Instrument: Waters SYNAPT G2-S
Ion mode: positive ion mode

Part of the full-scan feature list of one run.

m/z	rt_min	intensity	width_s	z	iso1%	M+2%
747.588	15.61	2.0e4	23	1	50	-
842.707	15.61	1.5e4	15	-	-	-
255.232	15.61	1.3e4	242	-	-	-
453.394	15.61	1.2e4	47	-	-	-
491.409	15.61	1.0e4	38	-	-	-
869.714	15.61	9.3e3	55	-	-	-
227.200	15.61	7.4e3	364	-	-	-
802.685	15.61	7.3e3	15	-	-	-
565.484	15.61	7.1e3	64	-	-	-
790.691	15.66	8.9e4	18	1	49	-
811.620	15.66	7.2e4	18	1	53	-
795.646	15.66	6.7e4	18	1	51	-
934.878	15.66	2.4e4	20	-	-	-
726.660	15.66	2.4e4	26	1	50	-
675.628	15.66	1.1e4	21	-	-	-
724.717	15.66	9.7e3	15	-	-	-
715.617	15.66	6.9e3	12	-	-	-
911.709	15.66	6.9e3	32	-	-	-
752.676	15.71	1.2e5	15	1	44	-
757.631	15.71	9.6e4	18	1	51	-
773.605	15.71	8.7e4	18	1	47	-
519.441	15.71	6.5e4	38	1	34	-
479.409	15.71	1.9e4	43	1	34	-
559.544	15.71	1.3e4	21	1	46	-
857.720	15.71	1.2e4	52	1	50	-
585.560	15.71	1.0e4	20	-	-	-
367.334	15.71	9.3e3	343	-	-	-
887.709	15.71	7.3e3	52	1	63	-
778.691	15.76	2.0e5	20	1	48	-
783.647	15.76	1.5e5	15	1	47	-
799.622	15.76	1.4e5	15	1	45	-
816.706	15.76	3.1e4	26	1	56	-
837.637	15.76	2.2e4	18	1	55	-
821.663	15.76	2.1e4	18	1	49	-
899.710	15.76	1.6e4	20	1	58	-
960.894	15.76	1.6e4	15	-	-	-
545.456	15.76	1.4e4	41	-	-	-
877.657	15.76	1.3e4	26	1	56	-
810.721	15.76	9.9e3	32	-	-	-
861.681	15.76	8.6e3	64	-	-	-
593.512	15.76	6.4e3	32	-	-	-
663.628	15.81	3.2e4	20	1	47	-
521.529	15.81	2.1e4	23	1	42	-
894.754	15.81	2.0e4	12	-	-	-
547.544	15.81	1.6e4	23	1	39	-
915.684	15.81	1.6e4	12	-	-	-
831.648	15.81	1.3e4	58	1	63	-
703.620	15.81	1.0e4	12	-	-	-
505.425	15.81	9.9e3	37	-	-	-
425.398	15.81	9.3e3	34	-	-	-
788.894	15.86	2.0e5	14	1	57	-
804.706	15.86	1.1e5	17	1	52	-
740.676	15.86	9.1e4	20	1	47	12
809.662	15.86	7.7e4	14	1	51	-
533.456	15.86	7.5e4	35	1	35	-
825.637	15.86	7.5e4	17	1	51	-
745.630	15.86	7.4e4	17	1	49	13
761.604	15.86	6.1e4	17	1	44	18
467.409	15.86	6.1e4	40	1	32	-
689.644	15.86	1.6e4	20	-	-	-
1079.867	15.86	1.0e4	17	-	-	-
993.763	15.86	8.6e3	26	1	70	-
766.691	15.91	4.4e5	14	1	46	-
771.646	15.91	3.1e5	14	1	45	-
787.620	15.91	2.6e5	14	1	43	-
493.424	15.91	1.1e5	35	1	29	-
830.722	15.91	3.0e4	23	1	54	-
835.678	15.91	1.8e4	20	1	52	-
851.652	15.91	1.8e4	20	1	51	-
845.668	15.91	9.5e3	79	1	54	94
824.739	15.91	8.5e3	29	-	-	-
873.699	15.91	7.6e3	49	-	-	-
409.382	15.91	6.7e3	35	-	-	-
792.708	15.99	7.5e5	17	1	47	-
797.663	15.99	3.9e5	14	1	45	-
813.637	15.99	3.5e5	14	1	48	-
759.647	15.99	9.0e4	17	1	49	13
775.620	15.99	7.3e4	17	1	48	17
677.644	15.99	2.3e4	20	1	47	-
977.797	15.99	2.3e4	23	1	62	-
703.660	15.99	1.2e4	14	-	-	-
453.431	15.99	8.2e3	29	-	-	-
439.414	15.99	7.3e3	32	-	-	-
818.723	16.04	5.5e5	17	1	45	-
823.679	16.04	2.2e5	14	1	50	-
839.653	16.04	2.1e5	14	1	48	-
754.692	16.04	1.5e5	17	1	45	12
896.769	16.04	1.2e5	20	1	58	22
481.425	16.04	8.1e4	38	1	31	-
917.700	16.04	5.2e4	23	1	60	32
561.560	16.04	4.7e4	18	1	43	-
901.725	16.04	4.5e4	17	1	60	23
879.744	16.04	2.8e4	12	1	60	-
927.662	16.04	2.2e4	340	1	54	-
884.756	16.04	1.3e4	17	1	75	-
905.687	16.04	1.2e4	55	1	61	-
780.707	16.09	7.7e5	12	1	42	-
785.663	16.09	3.6e5	17	1	47	-
547.472	16.09	3.3e5	34	1	34	-
801.637	16.09	3.2e5	17	1	44	-
507.441	16.09	1.6e5	35	1	30	-
849.693	16.09	5.2e4	20	1	55	-
865.667	16.09	5.1e4	20	1	55	-
535.544	16.09	4.3e4	18	1	40	-
870.752	16.09	3.8e4	18	1	62	25
511.463	16.09	2.2e4	37	-	-	-
891.678	16.09	2.0e4	29	-	-	-
875.707	16.09	1.7e4	26	1	57	-
713.679	16.09	1.6e4	12	-	-	-
587.575	16.09	1.3e4	18	1	50	-
479.446	16.09	9.4e3	29	-	-	-
838.752	16.09	6.6e3	20	-	-	-
806.723	16.14	1.3e6	12	1	43	-
535.472	16.14	7.4e5	29	1	32	-
811.679	16.14	5.6e5	12	1	44	-
827.652	16.14	4.6e5	12	1	47	-
844.739	16.14	1.2e5	15	1	54	-
691.660	16.14	2.4e4	18	1	48	-
965.839	16.14	1.9e4	18	1	59	-
1021.804	16.14	1.8e4	18	-	-	-
613.591	16.14	9.3e3	12	-	-	-
467.446	16.14	8.4e3	32	-	-	-
1107.899	16.14	8.1e3	18	1	69	-
768.707	16.19	5.4e5	12	1	43	10
832.739	16.19	4.4e5	12	1	48	-
495.441	16.19	3.6e5	32	1	30	5
773.662	16.19	2.6e5	12	1	44	11
789.637	16.19	2.0e5	12	1	44	16
837.694	16.19	1.7e5	12	1	50	-
561.488	16.19	1.6e5	29	1	36	-
853.668	16.19	1.5e5	12	1	50	-
717.675	16.19	1.0e4	12	-	-	-
559.472	16.19	9.1e3	35	-	-	-
297.242	16.19	7.1e3	43	-	-	-
794.722	16.24	2.0e6	12	1	50	11
799.678	16.24	8.1e5	12	1	51	-
815.653	16.24	7.5e5	12	1	45	-
521.457	16.24	7.0e5	32	1	29	-
858.755	16.24	6.2e4	18	1	54	-
818.659	16.24	2.9e4	12	-	-	-
879.684	16.24	2.6e4	18	1	56	-
863.710	16.24	2.4e4	18	1	62	-
549.559	16.24	2.2e4	20	-	-	-
575.575	16.24	1.4e4	15	-	-	-
493.462	16.24	1.0e4	26	-	-	-
820.739	16.29	3.0e6	12	1	44	-
825.695	16.29	8.9e5	12	1	48	-
841.667	16.29	7.9e5	12	1	45	15
1005.830	16.29	5.1e4	21	1	64	23
285.242	16.29	2.9e4	46	1	21	-
1022.807	16.29	1.2e4	15	-	-	-
237.222	16.29	1.2e4	76	-	-	-
705.675	16.29	1.2e4	15	-	-	-
885.774	16.29	1.0e4	32	-	-	-
846.753	16.34	1.1e6	14	1	52	-
782.723	16.34	6.6e5	14	1	46	10
509.457	16.34	4.9e5	37	1	28	-
851.710	16.34	3.0e5	14	1	52	-
867.683	16.34	2.9e5	14	1	47	-
872.770	16.34	2.7e5	17	1	55	-
787.679	16.34	2.3e5	14	1	45	11
803.652	16.34	1.9e5	14	1	46	16
919.716	16.34	9.4e4	14	1	55	-
877.725	16.34	8.0e4	17	1	56	-
893.700	16.34	7.9e4	17	1	56	-
599.503	16.34	5.5e4	14	1	39	-
311.258	16.34	4.8e4	46	1	21	-
573.488	16.34	4.6e4	37	1	41	-
219.211	16.34	1.1e4	84	-	-	-
337.274	16.34	9.3e3	47	-	-	-
481.461	16.34	8.7e3	32	-	-	-
808.739	16.40	2.1e6	14	1	55	-
813.694	16.40	7.8e5	14	1	45	-
829.668	16.40	6.2e5	14	1	47	16
993.869	16.40	1.4e4	17	1	65	-
503.107	16.40	1.3e4	148	-	-	-
430.090	16.40	1.3e4	119	-	-	-
341.018	16.40	1.1e4	93	-	-	-
834.755	16.47	1.8e6	14	1	52	-
839.710	16.47	5.8e5	14	1	48	-
855.684	16.47	5.6e5	14	1	48	-
860.770	16.47	4.9e5	14	1	56	-
881.700	16.47	1.4e5	11	1	55	-
865.726	16.47	1.4e5	14	1	54	-
563.575	16.47	4.0e4	17	1	42	-
589.592	16.47	4.0e4	14	-	-	-
299.258	16.47	3.9e4	50	1	17	-
587.503	16.47	1.3e4	35	-	-	-
325.274	16.47	1.3e4	47	-	-	-
495.266	16.47	1.1e4	84	-	-	-
719.692	16.47	9.0e3	14	-	-	-
507.477	16.47	8.8e3	29	-	-	-
523.472	16.52	1.9e6	29	1	28	4
796.738	16.52	1.6e6	14	1	50	9
801.694	16.52	5.3e5	14	1	48	11
817.667	16.52	4.7e5	14	1	47	15
886.786	16.52	6.3e4	17	1	57	-
907.716	16.52	2.0e4	17	-	-	-
891.741	16.52	1.8e4	17	1	61	-
822.754	16.57	4.6e6	12	1	48	-
